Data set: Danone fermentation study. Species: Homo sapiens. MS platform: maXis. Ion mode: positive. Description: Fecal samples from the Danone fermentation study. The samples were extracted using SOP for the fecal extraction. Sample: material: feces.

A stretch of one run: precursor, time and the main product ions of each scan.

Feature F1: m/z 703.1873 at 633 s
- 81.029,5302
- 87.041,4543
- 99.079,6537
- 117.090,9999
- 175.133,3838
- 215.149,4611
- 233.176,3252
- 247.829,3718
- 267.181,3527
- 305.875,3838
- 306.206,3288
- 325.218,3374
- 365.136,7797
- 380.249,3769
- 389.250,3752
- 409.269,3684
- 438.294,5405
- 447.297,6938
- 467.310,6796
- 496.329,4956
- 496.840,4250
- 505.335,5126
- 525.355,5180
- 563.379,8363
- 621.421,9018
- 679.461,5971
- 680.466,3305
- 701.520,3613

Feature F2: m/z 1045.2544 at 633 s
- 87.042,4804
- 117.090,4025
- 233.175,1201
- 331.214,1279
- 447.296,1528
- 505.334,1061
- 563.378,1592
- 621.427,1341
- 679.469,2932
- 680.462,1341
- 737.508,1903
- 738.502,1341
- 795.542,2372
- 796.547,1092
- 853.603,2293
- 854.607,1498
- 911.619,1263
- 912.660,1404
- 970.693,1451
- 1023.711,1763
- 1024.197,1045
- 1024.722,998
- 1027.718,1809
- 1028.705,998
- 1042.242,1341
- 1043.287,1170
- 1043.746,983
- 1045.251,9999

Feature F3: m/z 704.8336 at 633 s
- 87.043,3278
- 99.079,2823
- 117.090,3355
- 157.121,2473
- 175.131,2599
- 186.125,2454
- 215.144,2279
- 233.173,3026
- 247.831,3774
- 286.858,2628
- 306.205,2076
- 325.214,3327
- 365.134,8612
- 380.251,2182
- 389.253,4596
- 409.269,2251
- 438.287,4355
- 447.287,3443
- 467.308,5277
- 496.329,3181
- 496.833,2046
- 505.334,4026
- 554.373,2473
- 563.374,3890
- 621.420,3432
- 679.461,3774
- 680.466,2366
- 704.833,9999

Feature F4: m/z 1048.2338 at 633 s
- 87.044,240
- 99.081,174
- 117.089,134
- 447.292,137
- 505.336,190
- 621.424,320
- 622.438,129
- 679.464,241
- 706.472,97
- 737.502,197
- 738.506,88
- 795.538,279
- 853.583,252
- 911.636,197
- 969.671,103
- 1023.717,97
- 1024.212,129
- 1027.700,109
- 1027.731,91
- 1044.239,289
- 1044.726,345
- 1045.257,1091
- 1045.646,115
- 1045.749,1091
- 1046.253,903
- 1046.535,161
- 1046.708,2064
- 1048.231,9999

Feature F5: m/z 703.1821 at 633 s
- 87.042,4384
- 99.078,6923
- 117.089,9999
- 157.104,3091
- 157.120,3549
- 175.132,5331
- 215.144,4602
- 244.164,3198
- 247.829,6450
- 305.869,3899
- 313.198,3252
- 331.208,3454
- 344.903,3320
- 365.135,8988
- 380.245,4858
- 389.252,4736
- 409.271,4467
- 438.284,6489
- 447.291,6357
- 467.310,5156
- 496.327,5073
- 505.338,5668
- 563.375,5102
- 621.417,4047
- 679.460,7704
- 680.459,3225
- 699.491,5517
- 699.983,5761

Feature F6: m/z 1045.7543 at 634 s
- 81.028,1904
- 87.044,1380
- 99.080,941
- 117.092,1422
- 175.132,1224
- 233.173,743
- 261.168,900
- 429.279,857
- 447.292,1213
- 505.343,1684
- 563.373,1454
- 621.414,1987
- 679.453,1349
- 680.463,763
- 737.501,2134
- 738.513,1182
- 795.541,2134
- 796.550,1004
- 853.578,889
- 854.598,1056
- 911.625,1088
- 969.671,889
- 1024.193,1067
- 1042.781,743
- 1043.234,952
- 1043.291,847
- 1044.220,2248
- 1045.762,9999

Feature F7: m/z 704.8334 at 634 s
- 87.042,2102
- 99.078,2401
- 101.095,1907
- 117.090,4492
- 175.132,3318
- 186.124,2352
- 215.146,2483
- 233.173,2064
- 244.166,1999
- 267.177,3291
- 286.856,2053
- 302.210,1847
- 305.871,2395
- 325.219,2265
- 365.136,6616
- 389.253,2722
- 438.289,2455
- 447.297,2058
- 467.303,2412
- 505.336,2602
- 525.352,1988
- 554.369,1896
- 563.374,2135
- 621.417,2673
- 679.461,3286
- 699.159,2993
- 699.488,2221
- 704.833,9999

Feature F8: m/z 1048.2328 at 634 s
- 87.042,125
- 99.079,99
- 115.071,98
- 117.087,99
- 186.126,122
- 505.337,123
- 563.363,120
- 621.420,236
- 679.466,245
- 680.461,152
- 737.507,213
- 738.506,150
- 795.544,296
- 853.587,149
- 911.633,181
- 912.633,103
- 969.665,101
- 970.681,87
- 1023.712,85
- 1044.169,108
- 1044.237,171
- 1044.729,391
- 1045.258,960
- 1045.755,1061
- 1046.153,83
- 1046.257,645
- 1046.708,1759
- 1048.232,9999

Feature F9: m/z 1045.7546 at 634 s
- 87.041,1190
- 99.078,1900
- 117.089,2114
- 175.132,2167
- 213.108,1208
- 233.173,1971
- 371.238,1456
- 389.254,1776
- 447.300,1385
- 505.337,3073
- 563.376,3374
- 564.383,1332
- 621.423,2983
- 679.414,1634
- 679.458,2362
- 680.452,1367
- 737.514,2539
- 795.542,4475
- 853.579,5898
- 854.589,2878
- 911.636,2788
- 912.635,1261
- 969.664,2433
- 1024.202,1439
- 1027.716,1474
- 1043.211,1208
- 1044.236,4030
- 1045.750,9999

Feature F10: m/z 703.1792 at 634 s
- 99.079,6533
- 117.091,7485
- 157.119,3654
- 175.133,5239
- 186.124,7421
- 215.143,4301
- 233.177,3833
- 244.168,3615
- 267.175,5268
- 305.871,3615
- 325.218,4670
- 331.211,3921
- 365.137,9999
- 380.246,4301
- 389.251,4250
- 409.268,6879
- 438.290,5151
- 447.292,9555
- 467.312,8515
- 496.332,5810
- 505.335,8730
- 525.358,4365
- 525.856,5278
- 563.376,6752
- 621.415,7651
- 679.459,7968
- 699.484,3769
- 699.978,4238

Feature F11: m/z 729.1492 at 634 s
- 87.040,288
- 117.085,352
- 277.103,340
- 337.100,436
- 338.110,346
- 447.299,327
- 496.336,320
- 625.565,320
- 685.435,9999
- 686.438,4545
- 687.444,1628
- 701.329,384
- 704.447,295
- 705.460,590
- 706.148,6093
- 706.483,6523
- 706.819,4025
- 707.155,2109
- 707.486,731
- 707.818,320
- 725.153,404
- 725.499,1327
- 725.592,558
- 725.822,666
- 726.015,352
- 726.175,666
- 727.472,3327
- 727.593,410

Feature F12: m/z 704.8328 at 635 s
- 99.079,3340
- 117.090,3193
- 175.132,1985
- 186.125,2561
- 215.143,1941
- 233.176,3257
- 244.165,1776
- 267.178,4655
- 273.187,1914
- 305.872,1857
- 325.220,2184
- 363.917,1732
- 365.137,4589
- 389.251,1767
- 409.269,2450
- 438.295,1990
- 447.294,2622
- 467.310,2593
- 496.329,3274
- 496.831,1653
- 505.334,2042
- 525.350,1990
- 563.379,1848
- 621.420,3769
- 679.457,2903
- 698.826,1830
- 699.155,2968
- 704.834,9999

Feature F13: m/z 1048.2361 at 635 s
- 87.044,79
- 99.078,99
- 117.088,122
- 157.125,121
- 175.135,98
- 233.171,88
- 447.293,102
- 505.340,125
- 563.384,111
- 621.419,230
- 679.450,148
- 737.502,213
- 795.540,138
- 796.544,98
- 853.592,222
- 854.592,97
- 911.628,131
- 969.679,133
- 970.667,99
- 1044.234,196
- 1044.727,207
- 1045.248,840
- 1045.759,1140
- 1045.917,81
- 1046.155,81
- 1046.250,760
- 1046.709,1214
- 1048.233,9999

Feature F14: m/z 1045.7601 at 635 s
- 81.028,1260
- 87.044,1310
- 99.080,1944
- 117.090,1908
- 157.105,935
- 175.132,1010
- 447.291,1721
- 505.334,1808
- 563.379,1695
- 564.397,673
- 621.419,2693
- 679.466,2182
- 680.466,948
- 737.503,3840
- 738.510,1222
- 795.550,3454
- 796.552,1795
- 853.583,2319
- 854.589,723
- 911.647,1546
- 912.630,1970
- 969.671,1210
- 1024.207,760
- 1042.701,748
- 1043.286,1322
- 1043.786,723
- 1044.219,2219
- 1045.750,9999

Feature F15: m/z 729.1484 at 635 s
- 115.074,429
- 244.180,412
- 245.144,437
- 337.105,898
- 563.368,396
- 685.437,9999
- 686.442,4987
- 687.438,1673
- 705.480,503
- 705.795,429
- 706.155,7475
- 706.485,8168
- 706.684,470
- 706.754,726
- 706.818,4353
- 707.099,734
- 707.150,3684
- 707.490,1187
- 725.150,1072
- 725.474,701
- 725.598,1418
- 725.815,1129
- 726.172,1187
- 726.500,981
- 726.583,799
- 726.815,396
- 727.348,462
- 727.470,1929

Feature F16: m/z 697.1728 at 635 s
- 81.029,6430
- 87.042,3130
- 99.078,7138
- 101.095,3935
- 115.075,3276
- 117.090,7699
- 157.118,4523
- 175.133,6284
- 186.123,5112
- 215.142,3398
- 228.819,3105
- 247.835,3252
- 267.176,6674
- 273.184,4450
- 306.211,3398
- 380.247,5600
- 389.249,7138
- 409.269,4328
- 438.286,5917
- 447.292,9999
- 467.311,9413
- 467.805,3154
- 468.304,3398
- 496.332,4914
- 496.834,4033
- 505.331,6723
- 559.516,3423
- 679.471,3520

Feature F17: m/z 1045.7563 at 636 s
- 87.042,665
- 101.094,474
- 115.070,433
- 117.089,959
- 302.206,500
- 389.257,449
- 447.284,1005
- 505.336,660
- 563.379,701
- 621.415,1293
- 622.424,737
- 679.456,1330
- 680.460,557
- 737.504,747
- 738.501,526
- 795.550,1572
- 853.585,979
- 854.593,809
- 911.618,1144
- 969.678,1129
- 1024.203,521
- 1027.705,598
- 1037.242,717
- 1042.776,887
- 1043.268,1021
- 1043.779,469
- 1044.236,2330
- 1045.755,9999

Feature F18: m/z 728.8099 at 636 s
- 365.129,360
- 685.296,311
- 685.435,9999
- 686.440,4096
- 687.443,616
- 688.452,287
- 705.498,354
- 705.835,281
- 706.146,4768
- 706.409,543
- 706.488,7397
- 706.738,287
- 706.822,3613
- 707.031,354
- 707.156,2051
- 707.487,641
- 724.810,476
- 725.152,1611
- 725.497,1825
- 725.591,1178
- 725.671,439
- 725.828,1019
- 725.990,690
- 726.185,403
- 726.463,580
- 726.524,738
- 726.589,555
- 727.021,403

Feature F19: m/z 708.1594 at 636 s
- 365.134,350
- 704.831,414
- 705.170,239
- 705.477,272
- 705.803,352
- 706.151,8529
- 706.485,9999

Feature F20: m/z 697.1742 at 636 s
- 81.028,4104
- 99.079,4126
- 101.095,3274
- 117.090,9999
- 175.134,3723
- 186.127,6616
- 233.173,3161
- 247.829,3745
- 248.163,3408
- 267.175,3833
- 286.855,3430
- 305.872,4797
- 325.217,2959
- 380.246,5517
- 389.246,3901
- 409.262,5043
- 409.769,3452
- 438.286,6635
- 438.787,3498
- 447.295,6166
- 467.309,6166
- 467.807,4350
- 496.327,5248
- 496.836,4462
- 505.334,3027
- 525.855,4079
- 563.377,6367
- 679.464,4597

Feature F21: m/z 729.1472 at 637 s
- 310.859,237
- 604.404,258
- 684.960,290
- 685.337,348
- 685.437,7016
- 686.444,3586
- 687.446,874
- 688.456,358
- 705.457,300
- 706.150,7597
- 706.373,353
- 706.486,9999
- 706.744,284
- 706.821,7626
- 707.155,3032
- 707.488,1880
- 713.467,247
- 725.167,605
- 725.499,1795
- 725.588,753
- 725.825,2169
- 725.998,637
- 726.158,1485
- 726.502,1011
- 726.589,479
- 726.824,500
- 727.468,2385
- 727.594,237

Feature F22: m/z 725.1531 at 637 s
- 87.041,706
- 175.131,571
- 187.135,464
- 251.021,454
- 337.097,522
- 439.197,532
- 467.329,571
- 587.548,629
- 685.360,629
- 685.434,9999
- 686.443,3366
- 687.441,967
- 705.796,745
- 706.153,7475
- 706.257,522
- 706.483,5869
- 706.822,4399
- 706.962,764
- 707.154,2649
- 707.482,918
- 721.488,493
- 721.537,454
- 721.622,764
- 722.490,454
- 723.160,1344
- 723.512,687
- 723.581,629
- 725.158,2147

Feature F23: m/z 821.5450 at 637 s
- 87.043,2488
- 287.179,788
- 338.099,985
- 341.189,1280
- 475.954,911
- 559.523,837
- 602.728,862
- 632.422,1207
- 706.152,1280
- 706.536,813
- 706.821,2561
- 707.166,788
- 747.506,1010
- 769.528,1010
- 782.140,788
- 785.513,788
- 786.537,1108
- 798.545,788
- 800.867,813
- 806.220,961
- 815.317,1182
- 817.073,1010
- 818.583,2192
- 818.892,2044
- 819.247,1034
- 819.585,961
- 819.903,5097
- 821.543,9999

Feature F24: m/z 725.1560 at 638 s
- 87.042,411
- 200.127,787
- 235.168,376
- 322.214,359
- 337.209,341
- 351.732,411
- 438.278,367
- 505.341,367
- 587.544,507
- 685.338,516
- 685.434,9999
- 686.441,2292
- 687.443,1373
- 705.819,586
- 706.152,5180
- 706.484,7270
- 706.822,4331
- 707.139,796
- 707.501,376
- 707.532,350
- 721.451,437
- 721.499,1050
- 722.494,359
- 723.521,542
- 725.162,2905

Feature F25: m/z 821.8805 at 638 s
- 81.029,1453
- 115.074,1047
- 157.126,1111
- 226.947,748
- 243.284,791
- 257.153,919
- 296.182,727
- 359.213,727
- 365.135,812
- 475.286,919
- 686.439,876
- 706.148,1197
- 706.458,1218
- 706.515,1603
- 712.933,876
- 777.502,727
- 803.565,855
- 806.550,1474
- 817.586,834
- 818.217,705
- 818.593,2458
- 819.284,1474
- 819.536,940
- 819.594,1218
- 819.910,1731
- 820.237,3078
- 821.884,9999

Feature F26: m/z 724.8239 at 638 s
- 117.090,1128
- 186.126,757
- 227.807,317
- 258.170,371
- 302.206,363
- 304.219,325
- 337.102,371
- 371.266,332
- 409.264,332
- 445.269,332
- 588.539,425
- 685.436,9999
- 686.440,4606
- 687.433,1105
- 706.148,6074
- 706.366,371
- 706.484,8276
- 706.821,4204
- 707.145,889
- 707.490,742
- 717.521,371
- 721.508,1276
- 722.073,317
- 722.504,1198
- 723.169,1452
- 724.824,7768

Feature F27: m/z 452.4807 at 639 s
- 167.074,252
- 200.206,634
- 228.234,1097
- 229.250,272
- 240.804,211
- 242.274,242
- 249.080,232
- 284.975,413
- 285.033,292
- 289.236,171
- 319.001,352
- 319.189,252
- 324.332,191
- 325.266,201
- 326.023,222
- 329.335,312
- 339.865,262
- 382.987,272
- 386.980,292
- 388.975,201
- 395.364,211
- 403.365,201
- 405.492,191
- 412.988,292
- 436.415,332
- 449.699,181
- 450.200,201
- 452.482,9999

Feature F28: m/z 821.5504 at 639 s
- 81.029,929
- 87.043,2344
- 213.109,707
- 287.184,1656
- 295.859,768
- 417.241,788
- 487.328,1030
- 524.691,748
- 551.373,768
- 685.420,1111
- 703.512,1212
- 703.547,848
- 706.167,687
- 706.490,1838
- 706.836,1252
- 707.156,1152
- 733.069,687
- 741.884,727
- 772.078,909
- 779.526,788
- 800.404,808
- 806.213,1232
- 817.558,808
- 818.585,2282
- 818.915,1373
- 819.654,970
- 819.886,1212
- 821.557,9999

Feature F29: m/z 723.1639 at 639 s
- 81.030,928
- 101.069,656
- 117.091,832
- 206.143,928
- 255.153,1184
- 258.162,832
- 276.847,704
- 284.262,640
- 286.865,784
- 337.112,1263
- 588.527,976
- 685.433,9999
- 686.440,4047
- 687.428,1136
- 687.463,992
- 706.083,768
- 706.151,3232
- 706.490,3391
- 706.816,736
- 719.519,784
- 720.007,1424
- 720.486,1232
- 720.808,1728
- 721.156,2096
- 721.444,1391
- 721.505,3391
- 721.596,816
- 723.173,1424

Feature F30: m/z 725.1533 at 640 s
- 81.029,864
- 87.042,864
- 115.074,614
- 117.092,501
- 240.126,398
- 305.871,674
- 337.100,579
- 417.248,398
- 437.280,406
- 607.378,415
- 679.456,389
- 685.434,8315
- 686.436,3388
- 687.443,985
- 702.100,441
- 706.148,6982
- 706.414,527
- 706.485,5004
- 706.816,3051
- 707.153,1832
- 721.501,493
- 721.841,631
- 722.520,536
- 723.161,1097
- 723.501,1815
- 725.155,9999

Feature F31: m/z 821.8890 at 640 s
- 87.040,1748
- 117.090,1279
- 200.123,1386
- 203.127,1151
- 276.188,725
- 287.181,1023
- 314.192,725
- 316.205,725
- 326.730,746
- 365.134,725
- 706.481,1535
- 706.824,1279
- 707.151,1279
- 707.479,874
- 722.760,789
- 806.553,1578
- 814.556,810
- 818.067,1429
- 818.215,1877
- 818.259,917
- 818.524,1066
- 818.564,853
- 818.923,1620
- 819.254,2218
- 819.897,3474
- 820.229,5161
- 820.359,746
- 821.885,9999

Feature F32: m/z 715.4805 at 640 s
- 97.058,850
- 117.092,1868
- 157.122,995
- 244.166,801
- 251.136,1019
- 304.222,922
- 315.205,801
- 337.106,1140
- 346.996,850
- 380.689,1068
- 389.260,1044
- 403.252,1068
- 437.282,970
- 522.072,776
- 563.379,898
- 679.450,1334
- 711.458,1214
- 711.811,4731
- 712.142,4756
- 712.475,4052
- 712.588,970
- 712.805,1456
- 713.485,970
- 713.565,1480
- 713.617,1140
- 713.753,850
- 713.824,1165
- 715.480,9999

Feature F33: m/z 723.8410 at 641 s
- 81.030,712
- 87.041,1529
- 157.121,860
- 175.129,938
- 200.126,582
- 203.129,652
- 229.142,747
- 233.172,825
- 258.158,921
- 302.214,765
- 439.202,799
- 554.859,599
- 679.458,860
- 685.364,695
- 685.437,9999
- 686.443,3493
- 706.149,6274
- 706.485,4716
- 706.828,1867
- 707.164,626
- 720.633,617
- 720.937,652
- 721.498,1894
- 721.583,825
- 721.833,599
- 721.868,704
- 722.056,565
- 723.839,1946

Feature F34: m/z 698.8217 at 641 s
- 81.029,4703
- 99.080,9829
- 117.090,8194
- 157.103,4251
- 157.122,5858
- 175.132,7095
- 186.124,5069
- 215.147,6309
- 233.175,4113
- 247.830,8055
- 248.165,4845
- 380.247,7038
- 389.255,6672
- 409.269,7297
- 409.776,4731
- 438.292,8560
- 438.801,4251
- 447.299,9999
- 467.308,8957
- 467.816,4141
- 496.327,5069
- 496.836,4450
- 505.329,8869
- 525.853,5463
- 554.374,5154
- 563.372,9715
- 621.416,5773
- 679.458,6843

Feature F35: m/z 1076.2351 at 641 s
- 82.075,533
- 87.044,901
- 200.127,424
- 217.106,410
- 298.216,410
- 322.185,492
- 337.121,451
- 370.733,396
- 852.566,382
- 883.342,437
- 902.630,396
- 903.591,382
- 918.545,560
- 1047.726,2800
- 1048.228,2418
- 1048.745,956
- 1049.228,669
- 1052.571,492
- 1052.740,464
- 1053.725,574
- 1054.229,519
- 1068.634,505
- 1073.260,1721
- 1073.744,1816
- 1073.796,587
- 1074.264,1093
- 1074.714,464
- 1076.237,9999

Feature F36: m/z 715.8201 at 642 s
- 81.030,733
- 87.043,1550
- 115.078,550
- 175.134,783
- 184.893,600
- 214.136,550
- 233.178,883
- 244.172,850
- 273.185,684
- 345.720,617
- 408.758,900
- 409.753,684
- 443.819,550
- 448.288,550
- 452.282,666
- 476.235,633
- 483.224,633
- 502.820,567
- 565.389,550
- 679.354,567
- 711.568,633
- 712.142,1083
- 712.978,817
- 713.448,1100
- 713.610,900
- 713.772,617
- 714.174,1000
- 715.816,9999

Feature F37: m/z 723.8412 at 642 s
- 87.043,3886
- 99.079,738
- 101.069,711
- 117.088,1357
- 175.135,1080
- 200.124,1136
- 229.146,748
- 233.171,1080
- 305.208,693
- 545.366,720
- 685.438,9999
- 686.440,3757
- 706.156,4995
- 706.487,4477
- 706.834,1837
- 718.177,702
- 721.507,2253
- 723.844,2751

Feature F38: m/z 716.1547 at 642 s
- 87.043,2579
- 115.075,1095
- 117.091,1047
- 175.124,1095
- 200.125,1095
- 215.149,1192
- 233.178,1047
- 325.309,1095
- 369.230,997
- 379.237,1995
- 380.248,1436
- 438.291,1168
- 445.269,1217
- 466.303,974
- 467.809,1095
- 480.585,1144
- 496.342,1144
- 553.378,1558
- 582.886,997
- 675.008,1070
- 712.496,1411
- 712.797,1095
- 712.980,1680
- 713.836,1606
- 713.922,997
- 714.167,1338
- 714.639,1022
- 716.157,9999

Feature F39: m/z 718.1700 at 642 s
- 87.042,2771
- 99.078,842
- 117.090,1211
- 203.132,1109
- 215.141,1252
- 291.212,1067
- 305.194,760
- 325.215,1067
- 329.191,760
- 337.110,986
- 364.960,801
- 379.759,780
- 417.247,1047
- 423.274,903
- 445.277,821
- 466.308,1006
- 477.449,965
- 496.334,1992
- 533.308,924
- 533.331,1047
- 563.382,883
- 619.383,780
- 677.456,903
- 715.151,965
- 715.482,9730
- 715.827,9569
- 716.153,9999
- 716.498,3059

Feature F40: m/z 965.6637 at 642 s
- 87.044,1182
- 157.122,844
- 227.142,548
- 353.234,570
- 420.770,654
- 430.932,612
- 449.086,633
- 653.953,591
- 850.076,654
- 882.599,675
- 921.604,570
- 922.052,570
- 922.637,696
- 924.629,570
- 934.449,654
- 939.002,591
- 943.176,1413
- 943.962,654
- 945.128,717
- 961.160,1540
- 961.681,3945
- 962.489,886
- 962.684,1160
- 962.750,717
- 963.186,3332
- 963.674,2300
- 964.006,591
- 965.665,9999

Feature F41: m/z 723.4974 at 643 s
- 87.043,2313
- 99.078,840
- 101.095,962
- 117.089,2106
- 175.134,988
- 186.123,997
- 315.203,970
- 325.223,745
- 351.738,641
- 389.771,702
- 414.265,650
- 437.282,598
- 677.443,650
- 679.461,815
- 685.435,9999
- 686.442,4021
- 706.150,2834
- 706.480,2722
- 721.507,2912
- 723.500,6630

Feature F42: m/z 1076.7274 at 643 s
- 87.045,360
- 145.087,502
- 267.107,360
- 407.287,349
- 500.555,426
- 546.332,382
- 706.483,371
- 713.818,382
- 895.436,371
- 905.216,371
- 912.609,393
- 920.023,404
- 934.256,513
- 1047.730,2249
- 1048.225,1517
- 1048.739,1594
- 1049.272,371
- 1052.710,863
- 1053.708,415
- 1068.993,404
- 1072.724,524
- 1073.243,2369
- 1073.604,393
- 1073.766,2369
- 1074.260,2042
- 1074.754,1867
- 1074.984,382
- 1076.737,9999

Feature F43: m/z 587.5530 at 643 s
- 101.065,278
- 115.079,256
- 117.089,234
- 132.989,245
- 214.039,222
- 227.907,412
- 242.281,267
- 242.926,311
- 282.979,278
- 310.305,289
- 318.208,289
- 332.283,412
- 337.109,1190
- 349.209,234
- 359.228,234
- 365.156,601
- 371.245,222
- 381.001,222
- 429.186,234
- 446.883,234
- 554.377,289
- 565.393,267
- 584.384,500
- 584.462,467
- 585.266,311
- 585.445,779
- 585.583,278
- 587.550,9999

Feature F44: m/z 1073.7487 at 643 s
- 87.042,3283
- 99.078,2677
- 133.084,1565
- 185.120,2171
- 200.119,1666
- 225.117,1565
- 337.110,1767
- 338.111,1565
- 365.147,2928
- 371.237,2928
- 706.819,1767
- 735.493,1767
- 747.518,1717
- 881.575,1767
- 909.577,2575
- 948.154,1767
- 989.181,1969
- 1019.691,1767
- 1032.859,2171
- 1038.720,1969
- 1048.262,2373
- 1051.175,1767
- 1052.726,2171
- 1053.221,2677
- 1053.727,2272
- 1069.712,1565
- 1071.784,2778
- 1073.758,9999

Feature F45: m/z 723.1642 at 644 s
- 81.029,1944
- 87.042,3918
- 99.078,1582
- 117.090,3061
- 157.119,1669
- 175.131,1175
- 200.120,1523
- 229.141,1407
- 247.156,1147
- 315.206,1437
- 316.214,1365
- 325.218,1771
- 331.222,1248
- 467.810,1277
- 685.437,9999
- 686.435,4079
- 706.150,3366
- 706.477,1248
- 720.000,1538
- 720.490,2032
- 720.826,1045
- 721.499,4934
- 721.592,1306
- 723.162,9345

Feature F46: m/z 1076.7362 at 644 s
- 87.046,302
- 117.089,500
- 183.068,302
- 203.125,603
- 207.142,339
- 357.199,320
- 447.291,405
- 605.244,349
- 621.419,302
- 706.137,405
- 788.201,320
- 795.564,302
- 951.657,302
- 1047.718,1301
- 1048.201,547
- 1048.245,678
- 1048.726,462
- 1054.250,339
- 1066.460,358
- 1068.792,311
- 1073.261,2064
- 1073.637,311
- 1073.751,2225
- 1074.256,2696
- 1074.581,387
- 1074.762,1470
- 1075.091,320
- 1076.731,9999

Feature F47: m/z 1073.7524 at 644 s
- 83.039,1955
- 87.041,8737
- 115.075,2817
- 157.119,3161
- 160.973,2069
- 204.124,1724
- 229.141,1955
- 374.245,1724
- 389.272,2241
- 675.447,1839
- 706.143,1724
- 706.481,1955
- 764.010,2184
- 795.546,2931
- 823.471,1724
- 1023.701,3851
- 1024.680,2758
- 1040.652,1839
- 1040.742,1724
- 1047.748,2069
- 1048.212,2817
- 1048.754,2758
- 1052.728,3506
- 1055.697,1896
- 1071.292,3737
- 1071.788,2875
- 1071.938,1782
- 1073.756,9999

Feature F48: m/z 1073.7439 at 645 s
- 87.041,5410
- 115.077,1290
- 117.090,1649
- 195.144,1075
- 200.120,1003
- 203.126,1720
- 330.188,1255
- 615.408,1111
- 679.456,1039
- 737.502,2151
- 738.497,1219
- 792.954,1039
- 795.536,1219
- 910.629,1003
- 912.625,1039
- 967.664,1075
- 994.934,1290
- 1024.698,1147
- 1030.081,1111
- 1053.229,2114
- 1054.212,1219
- 1069.713,1003
- 1070.001,1003
- 1070.760,3154
- 1071.251,2007
- 1071.794,1612
- 1072.075,1255
- 1073.746,9999

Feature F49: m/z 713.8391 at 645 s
- 87.042,2685
- 99.077,3730
- 133.082,2761
- 166.122,2910
- 175.131,6044
- 200.122,4253
- 216.159,3134
- 279.188,2986
- 291.215,5000
- 337.106,3955
- 359.206,4030
- 365.137,2685
- 380.252,3359
- 437.281,3955
- 447.264,3806
- 447.284,5673
- 467.807,5151
- 512.345,3730
- 526.360,3955
- 563.381,3879
- 661.449,3208
- 710.598,3581
- 710.810,3134
- 711.470,9999
- 711.810,7612
- 712.146,5371

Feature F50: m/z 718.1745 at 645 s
- 87.043,2198
- 117.088,1372
- 157.118,1471
- 200.118,992
- 206.151,760
- 226.956,810
- 233.176,959
- 247.829,1405
- 287.182,1091
- 306.202,744
- 371.237,744
- 389.240,1190
- 409.277,1190
- 438.797,810
- 457.277,744
- 496.320,1256
- 524.721,810
- 525.354,876
- 554.364,710
- 681.014,876
- 714.800,1107
- 715.354,1190
- 715.479,9999
- 715.632,727
- 715.815,8129
- 716.151,6908
- 716.359,793
- 716.486,3503

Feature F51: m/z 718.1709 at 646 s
- 81.030,2927
- 87.043,4392
- 117.087,4665
- 157.123,1439
- 175.131,2381
- 203.130,1761
- 206.137,1116
- 229.143,1365
- 247.831,1638
- 248.161,1017
- 273.188,1985
- 285.857,1042
- 287.185,1463
- 302.207,1191
- 305.871,1116
- 408.265,1290
- 429.273,1017
- 438.295,1216
- 447.296,1811
- 467.297,1191
- 495.266,1042
- 561.355,1588
- 623.431,1042
- 679.469,1216
- 715.481,9228
- 715.819,9999
- 716.149,6327
- 716.485,3200
